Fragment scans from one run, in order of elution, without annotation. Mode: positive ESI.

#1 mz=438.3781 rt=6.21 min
mz,intensity
107.0705,14
111.1170,29
113.1325,24
117.0912,22
127.1483,19
133.0858,999
151.0963,92
177.1119,156
183.2100,26
195.1223,65
239.1486,197
421.3534,13

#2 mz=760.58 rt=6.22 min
mz,intensity
103.0391,91
103.0752,14
111.1171,44
113.1324,17
117.0909,120
125.1323,14
127.1480,29
131.0701,59
133.0858,999
175.0964,17
177.1120,194
221.1378,14
227.1273,13
447.3476,14

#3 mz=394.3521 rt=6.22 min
mz,intensity
107.0705,106
111.1170,12
113.1326,27
127.1481,24
133.0858,999
151.0962,163
177.1119,164
183.2108,10
195.1225,607
377.3250,38

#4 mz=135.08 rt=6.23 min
mz,intensity
105.0450,38
105.0703,19
107.0494,999
107.0857,140
135.0803,744

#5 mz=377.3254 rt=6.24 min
mz,intensity
107.0707,119
111.1174,26
133.0858,999
143.1772,25
151.0968,146
177.1117,126
195.1225,355
341.4195,19

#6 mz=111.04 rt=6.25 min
mz,intensity
102.9567,999

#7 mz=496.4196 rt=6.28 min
mz,intensity
103.0392,81
107.0707,19
111.1171,30
113.1327,26
117.0911,24
125.1325,17
127.1479,18
131.0699,36
133.0858,999
151.0962,21
177.1118,217
195.1222,38
239.1480,43
283.1747,102

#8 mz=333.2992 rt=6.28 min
mz,intensity
105.0339,16
107.0706,145
118.9856,12
121.1010,20
133.0858,447
146.8094,12
149.0593,54
150.0629,26
151.0964,999
305.2164,22

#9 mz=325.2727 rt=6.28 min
mz,intensity
107.0857,177
109.1013,999
119.0859,121
121.1012,385
123.1168,648
133.1008,150
135.1166,243
137.1323,272
149.1322,185
153.1273,120
183.1376,121
187.1479,134
307.2627,393
325.2708,892

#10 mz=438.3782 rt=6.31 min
mz,intensity
107.0706,24
111.1170,17
117.0911,18
127.1481,17
133.0858,999
151.0961,80
177.1118,144
183.2112,14
195.1225,57
239.1485,199

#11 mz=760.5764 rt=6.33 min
mz,intensity
103.0758,15
111.1168,16
117.0911,129
127.1480,15
131.0702,54
133.0858,999
171.1008,14
177.1120,195
184.0728,13
189.1120,14
197.2261,22
221.1389,14
227.1282,19
447.3432,16

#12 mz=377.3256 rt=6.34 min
mz,intensity
107.0704,146
111.1169,24
133.0858,999
151.0964,179
157.1013,41
159.1162,44
177.1119,118
195.1225,293
256.7695,11
377.3208,75

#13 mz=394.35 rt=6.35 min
mz,intensity
107.0704,112
111.1170,14
133.0858,999
151.0963,158
177.1117,183
195.1225,653
377.3272,18

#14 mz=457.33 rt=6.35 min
mz,intensity
105.0700,141
107.0857,216
109.0650,430
109.1014,346
119.0855,136
121.1013,210
123.1168,186
133.1011,225
135.0439,999
135.1167,247
147.1167,335
149.1323,158
153.0544,336
163.1479,140

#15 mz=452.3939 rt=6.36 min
mz,intensity
103.0394,34
107.0704,13
111.1170,35
113.1323,23
117.0909,12
125.1321,10
127.1483,11
131.0708,21
133.0858,999
141.1637,11
151.0962,81
177.1119,151
195.1226,65
239.1485,268

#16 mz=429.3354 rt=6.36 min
mz,intensity
107.0857,620
109.1013,876
111.1170,327
121.1012,812
123.1168,436
135.1167,999
137.0595,651
137.1323,318
147.1164,317
149.1323,576
159.1169,332
163.1476,490
275.2724,346
411.3163,343

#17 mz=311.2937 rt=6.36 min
mz,intensity
107.0858,999
109.1013,563
111.0807,269
111.1170,302
121.1012,667
123.1170,308
125.0960,409
135.1168,790
139.1116,401
149.1325,668
153.1271,288
163.1479,400
167.1428,218
275.2729,352

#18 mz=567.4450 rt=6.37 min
mz,intensity
109.1013,24
111.1171,65
117.0908,103
121.0648,14
125.0962,14
131.0701,21
133.0858,999
177.1124,165
309.9941,17
447.3471,26
511.2488,30

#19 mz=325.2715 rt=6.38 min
mz,intensity
107.0859,77
109.1015,103
119.0856,27
121.1011,67
123.1165,43
133.1010,22
135.1166,68
149.1324,49
163.1474,20
211.1691,95
245.2259,110
279.2682,28
307.2627,49
325.2704,999

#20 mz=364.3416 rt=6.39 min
mz,intensity
107.0706,66
113.1327,16
127.1481,25
133.0858,386
149.0234,18
151.0963,999
167.0336,69
168.0363,15
222.0845,14
223.0955,43
224.0993,25
239.0907,108
240.0942,124
347.3134,23

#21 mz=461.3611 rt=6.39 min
mz,intensity
107.0857,46
109.0650,52
109.1014,59
113.0599,37
121.1014,33
123.1170,32
135.1166,58
153.0908,999
163.1479,41
179.1063,82
275.2728,64
415.3566,170
425.3410,31
443.3525,193

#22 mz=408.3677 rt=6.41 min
mz,intensity
107.0706,102
111.1170,23
113.1328,11
117.0910,20
127.1481,23
133.0858,999
141.1635,21
151.0962,166
177.1119,161
195.1225,581
197.2260,11
391.3401,49

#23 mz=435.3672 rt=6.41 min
mz,intensity
107.0854,22
109.1014,55
111.1170,54
117.0910,47
125.1324,17
133.0858,999
135.1168,16
145.1006,14
151.0961,74
159.1165,16
177.1117,104
195.1222,55
239.1475,95
319.2243,24

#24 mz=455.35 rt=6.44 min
mz,intensity
109.1013,72
111.0805,69
121.1012,104
123.1169,141
133.0858,158
135.1166,124
137.1322,69
243.2101,93
245.2259,999
269.2258,196
325.2881,282
409.3475,61
437.3422,100
455.3528,255

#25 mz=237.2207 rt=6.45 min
mz,intensity
107.0857,604
109.1013,410
111.0806,124
111.1170,143
121.1012,624
123.1167,314
135.1167,759
137.1323,195
149.1322,512
151.1475,81
163.1479,383
177.1635,132
219.2103,952
237.2207,999

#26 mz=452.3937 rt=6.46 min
mz,intensity
103.0757,77
107.0705,13
107.0855,12
111.1168,19
113.1326,17
117.0913,15
127.1484,11
133.0858,999
151.0965,85
177.1122,141
195.1224,63
239.1483,217

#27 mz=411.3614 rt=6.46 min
mz,intensity
109.1014,92
135.1165,83
145.1011,87
147.1166,82
157.1009,239
159.1165,156
175.1114,86
197.1322,77
199.1478,92
211.1477,118
225.1632,89
253.1947,128
393.3509,608
411.3603,999

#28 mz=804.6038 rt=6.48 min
mz,intensity
111.1165,22
113.1322,20
117.0912,203
127.1477,22
131.0697,77
133.0857,999
135.1017,37
173.1333,18
175.0968,30
177.1125,203
184.0734,35
432.1959,23
728.3341,22
785.7173,22

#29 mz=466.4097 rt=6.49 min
mz,intensity
103.0390,31
107.0705,20
111.1171,60
133.0857,999
136.9920,20
151.0965,99
151.1477,19
177.1120,158
195.1226,81
239.1486,360
287.2344,18
330.2878,19
385.3093,61
413.3048,57

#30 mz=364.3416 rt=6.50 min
mz,intensity
132.9582,78
133.0857,271
151.0963,804
158.9735,165
168.9585,72
174.9685,81
186.9684,83
198.9681,90
216.9788,194
234.1121,39
234.9895,999
239.0913,119
240.0946,110
258.0050,267

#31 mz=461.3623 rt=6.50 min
mz,intensity
109.1014,398
135.1168,315
145.1009,414
153.0908,999
159.1162,326
185.1325,367
197.1321,360
199.1479,426
239.1788,666
285.1844,481
379.3353,976
397.3470,380
425.3416,714
443.3511,376

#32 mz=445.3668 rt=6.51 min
mz,intensity
107.0856,183
109.1014,314
111.1173,178
121.1014,221
123.1167,200
133.1010,174
145.1011,180
147.1165,174
159.1169,174
191.1067,161
381.3505,205
409.3465,511
427.3566,999
445.3707,496

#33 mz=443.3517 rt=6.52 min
mz,intensity
145.1010,553
157.1009,460
159.1164,360
183.1166,494
185.1323,521
197.1323,542
199.1479,740
211.1477,463
213.1636,385
225.1632,512
239.1789,999
285.1841,394
379.3349,903
425.3438,391

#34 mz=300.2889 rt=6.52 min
mz,intensity
100.0761,449
107.0857,472
109.1014,611
111.0808,518
111.1170,999
114.0915,538
121.1012,674
125.0963,295
128.1071,304
135.1168,649
149.1321,447
247.2409,311
282.2787,619
300.2902,548

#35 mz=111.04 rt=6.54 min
mz,intensity
102.9562,999
106.0148,869

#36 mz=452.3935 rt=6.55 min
mz,intensity
103.0756,164
109.1012,11
111.1170,30
117.0910,16
133.0858,999
147.1016,31
151.0961,75
177.1116,116
180.9901,13
195.1222,60
239.1483,220
253.1627,11
447.3455,14

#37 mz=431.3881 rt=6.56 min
mz,intensity
107.0858,450
109.1013,484
121.1012,376
133.1011,380
135.1168,321
145.1010,420
147.1165,690
159.1166,489
161.1321,523
241.1946,408
247.2414,306
255.2103,462
395.3681,999
413.3780,325

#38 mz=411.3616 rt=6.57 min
mz,intensity
109.1014,117
133.1011,100
135.1167,87
145.1008,93
147.1166,92
157.1009,191
159.1166,291
171.1166,94
175.1116,91
177.1271,123
211.1480,122
253.1946,147
393.3510,594
411.3611,999

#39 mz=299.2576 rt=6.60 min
mz,intensity
105.0700,350
107.0858,349
109.1014,999
111.1171,514
119.0856,680
121.1013,535
123.1169,607
133.1011,823
135.1168,351
137.0960,337
147.1166,622
151.1116,351
161.1321,522
245.2255,524

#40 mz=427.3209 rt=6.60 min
mz,intensity
107.0873,33
109.1030,48
121.1029,35
225.1630,47
243.1738,106
259.2043,38
289.1789,58
311.2364,64
325.2521,52
339.2674,169
340.2755,403
381.3143,999
409.3045,152
427.3149,772

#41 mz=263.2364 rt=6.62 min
mz,intensity
107.0856,226
109.1013,515
119.0853,264
121.1011,336
123.1167,222
133.1011,429
135.1167,255
147.1168,251
149.1320,243
161.1322,288
163.1477,202
175.1476,213
245.2260,931
263.2364,999

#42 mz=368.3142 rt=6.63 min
mz,intensity
109.1016,60
111.1170,52
121.0648,24
133.1013,49
135.1166,26
142.1587,64
147.1167,44
161.1325,43
200.1644,44
291.2677,61
308.2941,226
326.3046,999
350.3045,65
368.3138,397

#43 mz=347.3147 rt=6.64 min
mz,intensity
103.0755,64
107.0703,264
107.0856,41
109.1018,53
111.0630,40
111.1168,46
121.1010,133
133.0858,999
135.1175,49
147.1165,43
151.0962,935
174.1272,42
175.1479,48
329.1746,44

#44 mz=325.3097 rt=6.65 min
mz,intensity
107.0859,584
109.1012,738
111.0808,376
111.1171,414
121.1013,999
123.1169,382
125.0965,317
135.1168,971
139.1113,311
149.1324,981
163.1480,609
167.1427,299
177.1635,383
289.2871,326

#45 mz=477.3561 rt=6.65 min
mz,intensity
107.0857,218
109.1013,236
111.1168,193
121.1016,118
133.1014,178
135.1170,193
149.1323,192
283.1694,177
395.3290,289
413.3418,999
423.3245,227
431.3499,379
441.3346,439
459.3461,338

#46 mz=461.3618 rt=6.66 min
mz,intensity
107.0854,245
109.1015,397
111.1176,232
133.1013,289
135.1168,238
147.1161,232
149.1320,236
161.0954,239
161.1323,230
189.0911,281
301.2871,312
397.3461,221
425.3406,507
443.3528,999

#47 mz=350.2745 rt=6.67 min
mz,intensity
103.0753,101
128.1238,65
141.8441,55
148.1915,53
151.0964,273
193.9304,62
348.6794,66
350.2744,999

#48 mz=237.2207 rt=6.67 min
mz,intensity
107.0857,288
109.1013,403
111.0804,131
111.1170,158
121.1011,576
123.1168,306
135.1166,738
137.1322,208
139.1116,98
149.1322,546
163.1478,338
177.1633,114
219.2102,999
237.2207,901

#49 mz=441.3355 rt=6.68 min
mz,intensity
109.1013,103
121.1011,69
133.1010,65
135.1163,86
137.1321,59
161.1321,61
189.1637,61
191.1789,67
285.1842,68
327.2670,70
340.2752,335
341.2831,362
423.3238,999
441.3297,645

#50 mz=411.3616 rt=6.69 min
mz,intensity
109.1015,391
123.1169,262
133.1012,239
135.1168,287
145.1009,319
147.1166,362
157.1011,481
159.1166,593
173.1324,330
175.1115,596
253.1944,288
369.3139,353
393.3528,999
411.3640,867

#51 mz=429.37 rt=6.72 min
mz,intensity
109.1014,302
121.1012,212
133.1011,238
135.1167,228
141.0181,220
147.1166,269
149.1323,208
157.1010,276
159.1167,445
161.1323,220
175.1116,306
253.1945,250
393.3511,783
411.3623,999

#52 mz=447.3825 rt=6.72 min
mz,intensity
109.1013,293
121.1013,254
135.1167,245
145.1010,232
147.1167,224
149.1325,197
157.1011,298
159.1169,362
161.1324,183
173.1322,205
175.1120,185
253.1943,183
393.3510,999
411.3632,507

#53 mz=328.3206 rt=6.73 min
mz,intensity
109.1014,160
111.1172,44
123.1170,43
255.1503,28
310.3101,301
311.2936,999
328.3198,183

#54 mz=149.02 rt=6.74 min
mz,intensity
103.0544,7
105.0337,626
107.0862,12
111.0443,9
121.0284,156
121.1013,32
131.0490,26
149.0231,999

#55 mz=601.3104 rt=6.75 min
mz,intensity
177.0285,53
179.0675,211
213.0282,55
259.0337,405
315.0960,999
425.1690,55
427.1849,47
443.1797,152
471.1746,195
499.2420,599
501.2575,89
527.2370,320
545.2475,202
601.3103,617

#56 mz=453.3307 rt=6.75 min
mz,intensity
103.0756,41
109.1013,45
121.1011,50
141.1272,43
187.1113,38
321.2792,97
325.2516,143
339.2683,41
340.2754,999
389.3405,952
399.3250,37
417.3356,266
435.3424,171
453.3352,280

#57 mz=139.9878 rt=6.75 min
mz,intensity
111.9684,129
114.0889,29
116.9723,999
133.0920,24

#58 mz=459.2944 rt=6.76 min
mz,intensity
109.0286,21
109.1012,11
121.1010,11
125.0234,14
127.0389,258
153.0179,83
171.0284,89
199.0233,999
217.0337,135
251.1633,22
447.3466,11

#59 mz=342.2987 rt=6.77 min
mz,intensity
107.0856,36
109.1014,261
111.1170,58
121.1011,120
123.1170,112
125.0598,29
135.1167,129
137.1326,54
165.1634,30
211.2056,332
261.2578,178
279.2674,445
307.2625,999
325.2731,127

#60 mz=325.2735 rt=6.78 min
mz,intensity
107.0856,254
109.1013,999
121.1012,382
123.1166,347
127.1117,422
135.1165,441
149.1326,190
153.1270,200
169.1219,998
211.2052,175
279.2310,363
307.1897,189
307.2629,300
325.2701,202

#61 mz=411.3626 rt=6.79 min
mz,intensity
107.0857,408
109.1012,428
121.1012,415
123.1166,316
133.1011,422
135.1167,462
145.1011,310
147.1168,395
157.1008,427
159.1167,520
161.1321,324
201.1636,704
393.3508,942
411.3676,999

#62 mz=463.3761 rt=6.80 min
mz,intensity
107.0854,751
109.1014,983
121.1012,812
123.1168,495
133.1009,608
135.1168,786
145.1010,638
147.1165,999
149.1326,914
159.1163,471
161.1324,546
163.1478,535
343.3354,483
427.3565,910

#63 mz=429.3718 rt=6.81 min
mz,intensity
109.1013,251
121.1013,186
135.1166,173
145.1009,162
147.1166,180
149.1323,180
157.1009,174
159.1166,380
175.1113,230
253.1946,263
271.2054,183
393.3511,914
411.3621,999
429.3755,380

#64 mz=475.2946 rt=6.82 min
mz,intensity
107.0860,12
109.1023,16
121.1020,15
147.1176,15
149.1334,14
169.0127,39
170.0171,17
197.0081,35
251.0462,460
307.1087,999
363.1711,907
419.2339,19
427.3531,13

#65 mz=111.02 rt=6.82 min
mz,intensity
102.9565,999
106.0150,500

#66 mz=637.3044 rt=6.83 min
mz,intensity
147.1166,78
161.1324,11
189.1638,17
227.0464,13
239.0461,68
295.1089,33
337.0229,449
393.0854,454
413.0541,28
469.1168,284
525.1791,999
581.2416,873
637.3037,25

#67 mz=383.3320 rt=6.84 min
mz,intensity
109.0650,480
109.1012,877
119.0854,518
121.1011,574
123.1166,451
127.1117,578
135.1166,718
147.1168,759
149.1321,747
161.1322,999
175.1475,709
203.1791,450
365.3208,631
383.3285,442

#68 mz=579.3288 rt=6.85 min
mz,intensity
109.1013,14
152.9948,52
162.9788,64
180.9892,617
198.9992,21
216.9892,50
219.0049,126
234.9993,350
237.0517,67
244.9838,218
262.9944,999
291.0625,64
319.0569,85
323.1462,13

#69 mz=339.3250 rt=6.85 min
mz,intensity
107.0857,657
109.1014,703
111.1170,485
121.1011,741
123.1172,306
125.0958,357
135.1167,999
139.1116,391
149.1322,877
153.1267,325
163.1475,552
167.1423,308
177.1629,385
303.3049,462

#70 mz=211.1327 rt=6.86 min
mz,intensity
105.0337,696
107.0857,91
113.0600,150
119.0857,91
133.1009,303
135.1170,70
147.1163,123
149.0595,999
149.0959,82
157.1010,80
175.1112,145
175.1479,132
193.1214,237
211.1319,136

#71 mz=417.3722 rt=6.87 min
mz,intensity
109.1013,132
133.1012,103
135.1167,112
147.1164,122
159.1165,292
161.1321,90
173.1320,130
187.1476,93
201.1631,118
213.1631,134
241.1943,90
255.2103,100
381.3515,458
399.3615,999

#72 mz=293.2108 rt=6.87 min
mz,intensity
109.1018,157
121.1011,130
135.1169,111
137.0959,90
149.0956,182
151.1115,999
159.1163,106
163.1113,263
167.0332,94
177.1271,118
223.0965,95
223.1320,255
275.1994,172
293.2102,590

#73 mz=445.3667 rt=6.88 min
mz,intensity
107.0857,305
109.1013,401
121.1011,308
123.1167,263
133.1008,305
135.1168,489
145.1011,359
149.1321,280
163.1481,280
173.0956,275
381.3515,441
409.3464,712
427.3576,999
445.3713,741

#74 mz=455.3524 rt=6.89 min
mz,intensity
107.0855,79
109.1013,159
119.0857,73
121.1012,128
123.1170,115
133.1008,115
135.1166,111
147.1164,84
149.1318,92
341.2831,86
395.3334,83
419.3302,194
437.3406,999
455.3484,370

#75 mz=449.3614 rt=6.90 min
mz,intensity
107.0858,826
109.1013,999
121.1012,708
123.1168,553
135.1166,839
145.1014,560
147.1165,827
149.1324,559
161.1318,580
163.1482,585
169.0844,524
191.1066,734
413.3407,922
431.3526,675

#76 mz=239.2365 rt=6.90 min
mz,intensity
103.9426,15
105.0338,82
107.0857,19
109.1013,999
111.1169,31
123.1167,296
133.0860,19
137.1324,56
149.9505,15
151.1476,26
163.0753,64
221.0795,64
221.1551,17
239.2370,28

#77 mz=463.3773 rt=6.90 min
mz,intensity
107.0857,438
109.1013,597
123.1168,435
133.1009,516
135.1166,644
145.1009,567
147.1166,441
159.1167,445
275.2729,520
321.2395,424
381.3512,885
385.3459,437
409.3460,999
427.3571,854

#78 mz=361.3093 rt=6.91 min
mz,intensity
107.0857,629
109.1014,806
119.0856,443
121.1013,585
123.1168,429
133.1010,641
135.1167,495
147.1166,530
149.1324,406
161.1322,999
175.1478,438
189.1635,358
301.2883,452
333.2480,588

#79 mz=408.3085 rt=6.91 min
mz,intensity
103.0756,67
108.0422,111
122.0577,80
136.0735,145
137.0812,28
150.0890,198
164.1041,184
178.1199,297
192.1355,128
206.1513,155
221.1754,68
248.1604,120
250.1772,999
266.1719,312

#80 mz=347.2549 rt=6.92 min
mz,intensity
135.1170,27
174.1277,23
217.0863,195
217.1201,25
223.0956,34
233.1166,26
235.0722,29
235.0960,888
235.1326,52
259.1317,57
273.1485,33
291.1584,999
329.1742,27
347.2553,581

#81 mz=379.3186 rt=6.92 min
mz,intensity
107.0858,513
109.1015,875
121.1012,669
133.1010,625
147.1167,549
149.1325,484
157.1011,999
159.1167,462
161.1321,855
175.1476,415
189.1638,513
221.1533,581
301.2886,663
361.3113,442

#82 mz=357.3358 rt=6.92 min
mz,intensity
107.0858,524
109.1014,696
111.0807,339
111.1170,397
121.1013,885
123.1170,370
125.0961,432
135.1167,999
139.1115,544
149.1323,858
153.1273,399
163.1479,588
177.1636,432
303.3047,393

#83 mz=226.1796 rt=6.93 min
mz,intensity
107.0857,535
109.1015,146
111.0807,155
117.0699,135
121.1011,253
131.0852,303
149.1329,229
161.9695,141
163.1482,415
173.1322,999
180.1743,263
191.1431,181
209.1533,204
226.1796,350

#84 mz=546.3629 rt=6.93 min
mz,intensity
177.0544,91
179.0699,106
195.0650,47
205.0493,91
207.0649,233
223.0597,343
233.0436,53
241.0698,76
251.0545,999
269.0650,283
279.1222,125
297.1326,63
307.1169,84
325.1275,88

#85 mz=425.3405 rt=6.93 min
mz,intensity
107.0857,407
109.1013,631
119.0856,267
121.1012,660
123.1168,274
133.1011,681
135.1167,433
147.1167,245
161.1322,302
183.1377,371
217.1947,213
383.3300,336
407.3286,562
425.3433,999

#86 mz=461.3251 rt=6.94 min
mz,intensity
109.1013,845
111.1171,654
121.1012,677
189.0907,679
215.1069,588
229.1215,579
243.1375,903
257.1533,700
261.1479,985
285.1844,706
383.2932,965
401.3030,999
415.3170,889
443.3091,872

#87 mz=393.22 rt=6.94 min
mz,intensity
149.0232,32
150.0264,24
151.0291,15
157.1010,11
263.0933,12
271.0987,11
307.1349,100
309.1505,272
311.1657,152
325.1456,32
327.1610,259
329.1767,999
347.1872,517
365.1980,38

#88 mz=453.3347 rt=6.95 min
mz,intensity
107.0858,532
109.1014,754
119.0856,466
121.1012,947
123.1169,287
133.1009,340
135.1168,301
147.1165,239
177.1634,222
191.1792,233
203.1791,834
357.2416,462
435.3255,359
453.3376,999

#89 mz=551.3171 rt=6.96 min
mz,intensity
313.2049,40
331.2136,12
351.2122,23
393.1872,12
421.1815,30
449.2506,289
451.2655,91
477.2453,214
477.3062,8
483.3456,7
495.2568,80
515.3092,14
533.3790,13
551.3175,999

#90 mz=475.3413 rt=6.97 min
mz,intensity
107.0857,428
109.1013,815
111.1170,347
121.1012,672
123.1169,490
135.1167,999
137.0595,827
149.1322,562
153.0543,392
163.1478,605
177.1635,492
257.1531,419
275.2726,806
411.3245,458

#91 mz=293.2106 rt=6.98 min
mz,intensity
107.0858,80
109.1014,81
119.0856,81
121.1013,81
135.1168,65
145.1012,75
149.0957,115
151.1116,999
163.1114,217
165.1272,71
177.1273,138
223.1322,164
275.2007,139
293.2109,418

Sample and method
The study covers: Homo sapiens, Felis catus
Mass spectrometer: qExactive
Preparation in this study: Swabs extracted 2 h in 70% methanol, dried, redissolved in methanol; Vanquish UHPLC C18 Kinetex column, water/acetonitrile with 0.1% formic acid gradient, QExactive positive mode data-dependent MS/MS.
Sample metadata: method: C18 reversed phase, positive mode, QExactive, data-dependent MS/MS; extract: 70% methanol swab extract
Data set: Fermentation Festival Samples GNPS
